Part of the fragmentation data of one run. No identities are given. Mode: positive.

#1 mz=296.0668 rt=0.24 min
m/z         Intensität
104.1084    100
236.9913    22
86.0990     17
296.0686    10
105.1136    8
125.0048    6
87.1012     5
237.9939    5
238.9856    4

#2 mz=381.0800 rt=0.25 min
m/z         Intensität
381.0787    100
205.0565    3
245.0555    3
296.0702    3
322.0942    2
234.9929    2

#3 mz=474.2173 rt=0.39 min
m/z         Intensität
132.1015    100
86.0979     28
145.0499    16
134.0467    11
97.0270     7
133.1019    6
133.0619    6
146.0528    5
163.0597    5
91.0383     4
132.0735    3
85.0288     3
116.0725    3
163.0781    3
365.0991    3
132.1326    3
81.0355     3
208.0323    2

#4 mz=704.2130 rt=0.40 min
m/z         Intensität
365.1050    100
362.0963    30
163.0601    14
325.1122    6
366.1079    6
145.0499    5
353.0905    4
272.0656    3
363.0985    2
343.1238    2

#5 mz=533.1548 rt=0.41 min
m/z         Intensität
362.0961    100
272.0650    51
353.0910    50
191.0390    50
263.0590    30
281.0694    26
200.0436    24
182.0339    21
321.0492    18
344.0851    16
279.0391    14
261.0284    9
242.0590    7
363.0591    7
363.0978    6
332.0829    6
219.0153    5
302.0763    5

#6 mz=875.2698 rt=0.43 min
m/z         Intensität
362.0962    100
533.1528    11
363.0977    8
533.6564    6
353.0920    5
364.0968    3

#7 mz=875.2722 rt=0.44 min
m/z         Intensität
362.0966    100
533.1537    13
363.0991    8
353.0912    5
533.6536    4
364.0936    3

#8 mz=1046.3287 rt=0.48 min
m/z         Intensität
362.0960    100
533.1544    46
533.6545    20
365.1064    19
325.1122    9
534.1585    8
363.0970    8
163.0601    5
343.1220    4
364.0905    2

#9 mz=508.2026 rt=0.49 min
m/z         Intensität
120.0813    100
166.0859    62
365.1034    15
149.0589    6
131.0480    4
121.0857    4
103.0560    4
167.0886    3

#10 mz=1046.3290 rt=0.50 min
m/z         Intensität
362.0966    100
533.1550    36
533.6570    17
365.1064    15
363.1009    7
325.1127    5
534.1563    5
163.0586    4
343.1223    4
353.0932    4
534.6536    3
535.1467    2
366.1096    2

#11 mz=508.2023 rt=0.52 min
m/z         Intensität
120.0813    100
166.0866    61
365.1046    29
121.0829    14
149.0593    13
163.0600    6
131.0501    5
167.0862    5
103.0598    4
115.0422    3
261.0283    3
145.0531    3
264.0590    3
107.0476    3
191.0432    3
353.0878    2
99.0494     2
279.0402    2

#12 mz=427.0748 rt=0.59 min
m/z         Intensität
279.0384    100
261.0284    63
219.0201    26
189.0078    16
201.0070    16
194.9944    12
171.0031    11
182.0354    10
237.0261    9
98.9737     9
262.0266    8
195.0232    8
255.0436    7
177.0081    6
180.0019    6
353.0803    6
204.0992    6
263.0619    5

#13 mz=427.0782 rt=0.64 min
m/z         Intensität
279.0381    100
261.0266    42
203.0207    20
237.0269    19
170.9991    16
189.0088    15
185.0125    10
219.0226    9
158.9936    9
201.0181    9
213.0053    8
243.0267    8
207.0191    8
179.0195    8
157.9714    7
182.0354    7
191.0385    7
228.9795    6

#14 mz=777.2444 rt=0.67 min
m/z         Intensität
362.0965    100
435.1273    79
433.0189    27
397.0466    24
435.0126    19
353.0934    17
277.0056    15
337.0183    11
295.0044    10
157.0837    9
619.1216    9
264.0793    9
85.0324     8
363.1068    7
379.0449    6
389.0666    6
174.9690    6
641.1010    6

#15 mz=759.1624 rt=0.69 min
m/z         Intensität
483.0999    100
417.0482    61
603.1469    61
321.0501    60
279.0394    46
435.0610    26
484.1073    21
261.0247    19
437.0635    17
365.0984    16
604.1495    14
483.1701    13
419.0430    13
393.0828    9
323.0551    8
321.1770    8
451.0650    8
546.2531    8

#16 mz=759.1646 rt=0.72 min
m/z         Intensität
483.1018    100
435.0565    60
321.0495    55
279.0361    51
417.0472    40
603.1454    40
437.0605    17
604.1415    11
451.0578    11
261.0283    10
485.1128    9
436.0560    9
663.1424    8
543.1184    8
418.0487    7
337.9851    6
505.0812    6
153.0063    6

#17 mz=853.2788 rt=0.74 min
m/z         Intensität
511.1639    100
512.1670    15
365.1056    13
204.0894    10
366.1463    6
321.0531    5
508.1701    4
452.0296    4
186.0721    4
584.6083    3
139.0612    3
394.9623    3
528.1981    3
470.0319    3
381.0355    3
204.1892    3
499.0707    3
168.0700    3

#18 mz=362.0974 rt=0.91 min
m/z         Intensität
347.0956    100
143.0170    95
85.0296     90
182.0320    76
98.9755     70
213.0051    66
321.0498    60
91.0374     58
105.0341    56
279.0314    56
131.0030    52
118.0877    51
191.0429    51
161.0273    48
182.9954    47
200.0473    47
272.0634    47
201.0069    46

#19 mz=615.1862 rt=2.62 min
m/z         Intensität
337.1043    100
338.1081    18
301.0726    16
323.0505    5
562.0627    4
509.0939    4
543.1216    4
459.9976    4
242.0336    4
302.0940    4
213.1060    4
257.0180    3
451.9308    3
328.9533    3
428.4563    3
504.5058    3
481.0334    3
427.1248    3

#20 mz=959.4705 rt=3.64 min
m/z         Intensität
286.1756    100
211.1415    25
183.1495    21
287.1785    14
189.1198    9
184.1500    6
729.3519    5
242.1509    5
858.6478    5
258.1058    5
859.4162    5
858.4123    4
783.5998    4
888.2038    4
730.3613    4
858.9174    4
143.1170    4
712.5527    3

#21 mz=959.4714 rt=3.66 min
m/z         Intensität
286.1779    100
183.1462    38
211.1453    22
287.1806    19
171.1108    17
859.1542    11
385.2529    10
859.9187    8
729.3898    8
284.1882    7
598.3558    7
668.8910    7
765.6616    7
416.0687    7
722.0077    7
880.1169    6
547.6459    6
763.0110    6

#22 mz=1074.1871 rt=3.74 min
m/z         Intensität
286.1758    100
183.1521    29
287.1784    28
211.1453    22
940.4423    14
979.1483    11
940.0820    9
244.0904    8
1037.7052   7
775.0004    6
138.0559    6
979.4541    6
846.3872    6
941.0740    6
1011.7853   6
978.8038    5
226.1173    5
833.4010    5

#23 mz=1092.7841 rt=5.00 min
m/z         Intensität
226.1188    100
211.1435    49
183.1500    36
436.2524    30
323.1719    29
227.1182    28
198.1226    24
197.1283    23
324.2282    23
473.2340    22
115.0855    21
340.1598    21
566.3252    21
268.1639    20
318.1437    20
776.4577    20
474.2381    20
110.0721    20

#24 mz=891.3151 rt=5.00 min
m/z         Intensität
226.1186    100
183.1497    40
211.1445    37
716.3614    28
227.1203    28
323.1709    25
354.1760    24
217.1331    23
197.1303    23
136.0754    20
410.2408    20
115.0853    19
340.1632    19
480.3133    19
198.1223    18
261.1232    18
233.1304    18
169.0957    18

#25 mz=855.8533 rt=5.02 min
m/z         Intensität
226.1195    100
211.1436    47
183.1488    39
198.1216    35
716.3657    26
507.2249    21
323.1670    21
698.3535    20
624.3696    19
359.2068    18
217.1375    18
227.1233    17
410.2375    17
233.1286    17
578.3029    17
453.2544    17
511.2895    16
340.1648    15

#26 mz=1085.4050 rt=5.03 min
m/z         Intensität
226.1180    100
211.1433    56
436.2532    38
183.1459    35
410.2384    28
716.3527    25
340.1624    25
354.1789    23
453.2443    21
480.3185    21
245.1315    19
268.1701    18
323.1718    18
198.1264    18
1083.3763   18
344.1960    18
342.1874    17
233.1254    16

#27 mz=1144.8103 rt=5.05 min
m/z         Intensität
226.1173    100
183.1497    99
436.2536    50
624.3701    39
217.1329    34
198.1253    33
410.2377    32
323.1701    28
257.1229    25
473.2389    24
211.1466    23
227.1212    23
453.2455    23
197.1285    23
268.1645    22
493.2820    21
261.1231    20
226.1559    19

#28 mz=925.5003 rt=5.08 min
m/z         Intensität
226.1188    100
183.1490    37
198.1230    32
211.1438    31
453.2474    25
511.2889    19
323.1733    18
354.1758    17
120.0789    16
169.0988    15
716.3615    15
245.1275    14
227.1067    14
268.1700    14
209.0925    13
129.1032    13
788.4164    12
922.0110    12

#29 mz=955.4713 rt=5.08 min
m/z         Intensität
226.1186    100
183.1497    49
436.2605    32
211.1438    32
323.1690    25
198.1239    21
507.2217    20
110.0757    17
340.1585    15
268.1664    15
197.1270    15
199.1046    15
325.1832    14
677.3955    13
261.1243    13
309.1543    13
408.2280    12
862.4695    12

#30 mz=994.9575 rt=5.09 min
m/z         Intensität
226.1184    100
183.1500    46
211.1440    39
198.1226    35
624.3690    30
339.2020    24
323.1732    22
169.1339    19
136.0768    18
511.2853    18
110.0758    18
470.2444    17
436.2565    17
452.3137    16
268.1674    16
309.1539    16
453.2427    16
233.1245    16

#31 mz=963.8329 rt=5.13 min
m/z         Intensität
226.1182    100
183.1488    55
211.1472    33
436.2572    25
245.1296    24
217.1321    23
323.1702    22
226.1561    21
578.3022    20
327.1652    20
410.2435    18
227.1151    17
453.2477    17
212.1444    17
233.1273    17
367.2360    17
197.1308    16
716.3565    16

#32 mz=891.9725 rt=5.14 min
m/z         Intensität
226.1189    100
183.1483    52
198.1268    35
211.1439    26
367.2341    24
323.1763    24
245.1285    23
578.2838    22
115.0860    22
410.2365    21
226.1562    20
233.1304    20
227.1118    19
209.1078    18
453.2460    18
268.1824    17
465.2154    17
507.2286    16

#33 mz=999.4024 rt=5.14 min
m/z         Intensität
226.1187    100
183.1503    97
211.1431    66
436.2496    47
354.1740    40
136.0771    40
197.1295    35
169.1312    34
624.3664    33
198.1260    32
327.1616    26
410.2359    26
716.3480    25
226.1525    25
437.2595    24
453.2435    24
425.2520    23
203.1227    23

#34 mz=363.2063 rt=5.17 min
m/z         Intensität
237.1001    100
219.0899    25
238.1071    11
363.2043    10
255.1167    8
109.1058    8
107.9284    7
201.0792    6
308.8907    6
195.1011    6
152.9019    6
349.0586    5
207.1590    5
285.0847    5
274.9753    5
224.9685    5
173.0158    5
206.9142    5

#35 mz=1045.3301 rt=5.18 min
m/z         Intensität
226.1181    100
198.1219    33
323.1710    30
183.1490    29
436.2505    25
211.1479    22
110.0717    21
233.1279    21
470.2372    18
578.2873    18
339.1998    17
453.2466    16
240.0943    15
448.2283    15
762.3958    14
410.2322    13
789.4402    13
452.2965    13

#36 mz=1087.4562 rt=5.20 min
m/z         Intensität
226.1194    100
183.1476    53
381.2135    29
211.1443    25
309.1530    25
399.2205    23
436.2566    23
268.1263    22
511.2868    22
862.4750    21
286.1372    20
327.1642    19
323.1680    18
198.1224    17
354.1758    17
697.3718    16
342.1838    15
624.3675    15

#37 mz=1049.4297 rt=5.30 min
m/z         Intensität
226.1162    100
211.1441    70
183.1479    70
323.1698    60
436.2536    46
169.1332    41
354.1794    40
198.1281    37
889.5347    29
367.2339    27
473.2398    26
717.4086    26
624.3711    26
862.4714    26
245.1334    25
453.2450    23
410.2393    21
511.2813    21

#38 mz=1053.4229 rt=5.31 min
m/z         Intensität
226.1178    100
183.1489    64
211.1415    52
198.1221    28
624.3680    27
323.1698    25
663.4154    25
422.2367    25
354.1790    24
453.2406    24
436.2562    22
169.0962    22
308.1936    21
340.2006    21
324.2299    21
184.1531    20
470.2414    20
268.1639    20

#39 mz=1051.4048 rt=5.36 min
m/z         Intensität
226.1186    100
183.1486    39
624.3714    35
211.1440    31
511.2852    28
169.1337    23
198.1237    20
268.1630    20
436.2604    20
340.1551    17
283.1839    15
227.1212    15
257.1221    15
309.1543    15
625.3812    15
453.2449    14
697.3719    14
354.1727    14

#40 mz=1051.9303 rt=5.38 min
m/z         Intensität
226.1179    100
211.1438    30
183.1511    28
624.3793    26
911.5066    20
101.0718    19
212.1425    18
169.1326    18
480.3235    17
788.4205    17
323.1712    16
169.0955    16
890.5577    15
217.1265    15
115.0834    14
440.2561    14
86.0999     13
197.1277    13

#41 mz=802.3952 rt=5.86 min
m/z         Intensität
337.2712    100
220.0368    33
338.2752    28
557.2988    11
556.2975    11
152.0677    10
250.0484    8
466.1294    8
270.0595    7
269.0584    6
576.9631    6
430.1262    5
197.1140    5
529.4940    5
595.7341    4
167.1461    4
586.3044    4
632.0480    4

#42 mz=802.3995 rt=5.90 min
m/z         Intensität
337.2749    100
220.0365    51
338.2694    17
184.0736    10
286.0734    10
556.3164    9
533.5037    8
365.4078    8
188.0959    8
499.1183    8
339.2774    8
337.3274    7
180.1319    6
304.0878    6
165.0208    6
684.0203    6
136.9253    6
487.2300    6

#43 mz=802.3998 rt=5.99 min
m/z         Intensität
337.2730    100
556.3018    51
538.2947    23
338.2766    23
557.3034    17
140.0713    13
152.0699    12
294.0748    11
220.0374    9
587.3118    8
188.0891    7
586.3140    7
250.0486    7
184.0732    7
604.3231    6
539.2968    6
558.2974    5
368.1562    5

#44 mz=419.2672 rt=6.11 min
m/z         Intensität
265.1315    100
247.1215    56
229.1100    14
211.1003    14
283.1414    12
266.1356    10
248.1238    5
267.1363    3
419.2645    2

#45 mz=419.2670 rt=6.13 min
m/z         Intensität
265.1322    100
247.1224    48
229.1104    20
283.1430    13
211.1004    13
266.1360    7
248.1247    6
401.2546    4
419.2679    3
212.1049    2
230.1128    2

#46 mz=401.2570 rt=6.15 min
m/z         Intensität
265.1320    100
247.1217    40
266.1391    11
229.1112    10
283.1439    8
249.1507    6
267.1431    6
211.1020    5
248.1231    3
309.1696    3
385.2799    2
331.9512    2

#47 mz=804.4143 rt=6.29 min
m/z         Intensität
339.2910    100
558.3177    86
540.3082    23
559.3189    19
340.2949    18
606.3395    15
560.3128    15
188.0955    14
541.3149    13
294.0816    10
122.0581    9
140.0705    8
588.3298    7
220.0414    7
624.3376    6
380.1436    6
480.3050    6
323.1890    5

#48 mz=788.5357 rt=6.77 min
m/z         Intensität
184.0730    100
603.5328    19
185.0791    15
605.5479    10
604.5344    6
474.8157    3
478.5251    3
350.2754    3
601.5263    3
533.4553    3
629.6155    3
107.0847    3
164.0098    3
563.0231    3
285.9093    3
555.7760    3
786.6221    3
659.1697    3

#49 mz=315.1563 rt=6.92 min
m/z         Intensität
275.1544    100
293.1636    62
257.1440    39
271.1018    20
276.1544    15
149.0596    15
239.1304    13
205.0793    9
293.1254    7
275.2229    7
241.1377    6
270.1118    6
263.1438    6
253.0852    6
179.0485    6
116.9789    6
171.0836    6
84.9583     6

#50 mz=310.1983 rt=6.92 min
m/z         Intensität
275.1516    100
293.1595    23
219.1730    22
257.1383    16
276.1531    7
239.1419    7
220.1766    6
206.0927    6
219.9178    6
113.9823    6
271.1071    6
119.9632    6
255.9917    5
135.1179    5
240.1239    5
203.1769    5
105.0687    5
290.2572    5

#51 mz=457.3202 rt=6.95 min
m/z         Intensität
275.1527    100
293.1633    37
257.1427    20
239.1329    14
276.1569    11
311.1730    6
277.1853    5
294.1670    4
258.1462    3

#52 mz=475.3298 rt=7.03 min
m/z         Intensität
275.1526    100
293.1635    43
257.1416    18
239.1293    13
276.1572    13
311.1738    7
258.1474    4
341.2039    4
294.1607    3
277.1593    3
240.1342    2
259.1412    2

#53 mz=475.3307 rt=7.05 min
m/z         Intensität
275.1541    100
293.1642    52
257.1434    32
276.1578    16
239.1323    15
294.1659    7
240.1373    5
277.1619    4
311.1716    3
457.3170    3
353.1986    3
319.2204    3
258.1455    2
439.3101    2
207.0560    2

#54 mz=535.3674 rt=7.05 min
m/z         Intensität
353.1994    100
335.1913    30
371.2141    23
354.2043    19
271.1237    11
309.1368    9
269.1093    6
253.1086    6
251.0943    5
291.1222    5
273.1203    5
341.2021    4
372.2091    4
275.1497    4
287.1135    4
515.2394    3
255.1031    3
336.1939    3

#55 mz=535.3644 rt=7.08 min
m/z         Intensität
353.2010    100
371.2095    20
354.1987    16
335.1877    15
355.2037    8
291.1247    8
231.0930    8
309.1365    7
341.2039    6
249.1007    6
251.0908    5
393.1443    5
213.0801    4
257.1065    4
318.1825    4
258.0495    3
351.1740    3
260.0942    3

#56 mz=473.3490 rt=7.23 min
m/z         Intensität
303.1846    100
223.0495    63
359.2086    49
377.2225    36
217.1267    28
322.2234    28
285.1723    26
149.0120    25
167.0234    21
322.7267    18
321.1951    17
112.0273    17
131.0016    16
267.1625    15
285.2437    13
304.1871    12
378.2221    8
224.0549    7

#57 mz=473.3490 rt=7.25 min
m/z         Intensität
303.1851    100
359.2126    69
223.0493    61
217.1269    60
322.2231    46
285.1748    35
377.2210    32
167.0242    29
131.0030    25
149.0103    24
321.1924    22
112.0275    15
267.1638    14
285.2436    13
360.2108    12
473.3469    11
304.1891    9
185.0378    9

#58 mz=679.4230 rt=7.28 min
m/z         Intensität
303.1857    100
359.2118    44
321.1964    32
341.1988    31
569.4115    27
285.1735    26
267.1627    21
304.1842    18
377.2173    14
570.4203    11
551.3990    9
587.4321    8
552.4175    7
377.1801    7
643.4442    6
322.2033    5
375.2552    5
586.0330    5

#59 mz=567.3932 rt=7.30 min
m/z         Intensität
303.1830    100
301.1671    27
567.3992    19
285.1723    18
321.1955    12
304.1891    11
267.1663    11
359.2095    10
341.1989    10
283.1544    8
325.2255    8
302.1738    7
286.1755    6
265.1508    6
357.2074    6
263.1976    5
167.0232    5
305.2108    5

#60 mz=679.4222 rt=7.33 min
m/z         Intensität
303.1855    100
359.2093    40
321.1984    19
285.1753    18
377.2155    16
341.1956    14
569.4067    13
304.1895    9
377.1840    8
375.2503    7
267.1662    7
285.2501    6
361.2284    6
184.0727    6
588.4200    6
326.2007    5
341.7022    5
587.4127    5

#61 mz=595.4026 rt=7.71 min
m/z         Intensität
335.1883    100
317.1783    77
336.1922    19
318.1803    13
319.1783    3
301.2005    2

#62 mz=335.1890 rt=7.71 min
m/z         Intensität
335.1902    100
317.1784    71
157.0176    32
189.0059    28
170.9960    20
318.1819    20
167.0143    19
160.9821    18
140.9839    15
225.0397    15
146.9941    14
181.0143    12
144.9995    12
165.0014    12
199.0271    12
142.9775    11
281.0961    11
185.0106    10

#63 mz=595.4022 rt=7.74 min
m/z         Intensität
335.1883    100
317.1780    89
336.1930    17
318.1816    14
353.1973    5
319.1600    5
217.0760    3
337.1846    2
358.2021    2

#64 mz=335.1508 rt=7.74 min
m/z         Intensität
317.1785    100
189.0038    32
185.0108    26
201.0048    24
140.9870    22
174.9892    19
130.9977    17
318.1841    15
153.9901    13
169.0091    13
158.9933    13
167.0023    13
241.0639    12
213.0365    11
142.9796    11
261.1128    11
176.9839    11
190.9983    10

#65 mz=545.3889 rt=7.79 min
m/z         Intensität
335.1879    100
317.1795    71
336.1938    20
318.1834    16
337.1994    7
353.1954    5
319.1908    3
245.1060    3
284.1600    3
186.9848    3
509.3129    3
246.1074    3
377.2671    2
347.0416    2
335.1430    2
399.2014    2
351.1780    2
119.0834    2

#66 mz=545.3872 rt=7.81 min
m/z         Intensität
335.1894    100
317.1803    59
318.1819    11
336.1941    7
337.2102    3
404.3152    3
361.1926    3
264.2719    3
150.1360    3
115.9664    3
301.1972    3
527.1902    2
339.1781    2
159.0373    2
261.1099    2
226.1074    2
215.0582    2
335.2905    2

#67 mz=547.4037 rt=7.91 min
m/z         Intensität
311.1896    100
329.1999    86
293.1776    28
312.1966    19
330.2028    18
294.1830    5
331.2094    5
313.2182    3

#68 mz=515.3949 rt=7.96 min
m/z         Intensität
331.2159    100
350.2593    71
231.1423    53
223.0492    50
387.2400    39
350.7620    31
149.0130    28
313.2031    27
112.0288    24
295.1977    23
349.2318    22
167.0247    20
313.2712    18
131.0051    18
405.2469    17
332.2144    17
314.2053    12
388.2507    12

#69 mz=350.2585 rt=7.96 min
m/z         Intensität
331.2148    100
313.2060    46
149.0094    42
313.2721    32
223.0493    26
295.1946    20
131.0020    17
332.2165    15
167.0238    15
221.2314    13
314.2140    12
333.2294    12
109.1021    11
315.2199    10
257.2529    9
189.0452    8
102.9493    8
327.1653    8

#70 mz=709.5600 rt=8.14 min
m/z         Intensität
379.2823    100
353.2677    43
380.2856    23
184.0729    7
354.2742    6
381.2915    6
337.1704    5
350.2119    3
436.8264    2
325.2070    2

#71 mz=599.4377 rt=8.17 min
m/z         Intensität
337.2066    100
319.1939    24
355.2175    23
338.2115    17
320.2004    3
321.2314    2
339.2032    2

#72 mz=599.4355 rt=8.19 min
m/z         Intensität
337.2062    100
319.1935    25
355.2165    23
338.2083    18
320.2004    6
339.2083    4
356.2218    4
357.2380    3
340.2378    2

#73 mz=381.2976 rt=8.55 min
m/z         Intensität
189.0052    100
174.9910    100
203.0209    90
170.9949    87
185.0110    83
199.0260    51
181.0536    50
131.0001    49
191.0011    47
142.9975    36
217.0375    36
171.0313    29
157.0181    28
149.0113    27
183.0430    25
176.9875    24
165.0195    23
205.0161    23

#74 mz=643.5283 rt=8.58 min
m/z         Intensität
643.5329    100
641.4324    9
184.0748    9
339.2870    7
340.2955    5
155.0186    4
641.9491    4
264.2735    4
355.9959    3
474.1323    3
379.1553    3
365.0968    2
247.2419    2
282.0948    2
105.0727    2
415.1312    2
366.9437    2
248.2409    2

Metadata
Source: Homo sapiens
Instrument: maXis
Run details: extract: methanol-water (4:1); material: breast milk; clinical group: healthy; method: positive ESI, C18 RP-UPLC, maXis Impact, 10 uL injection
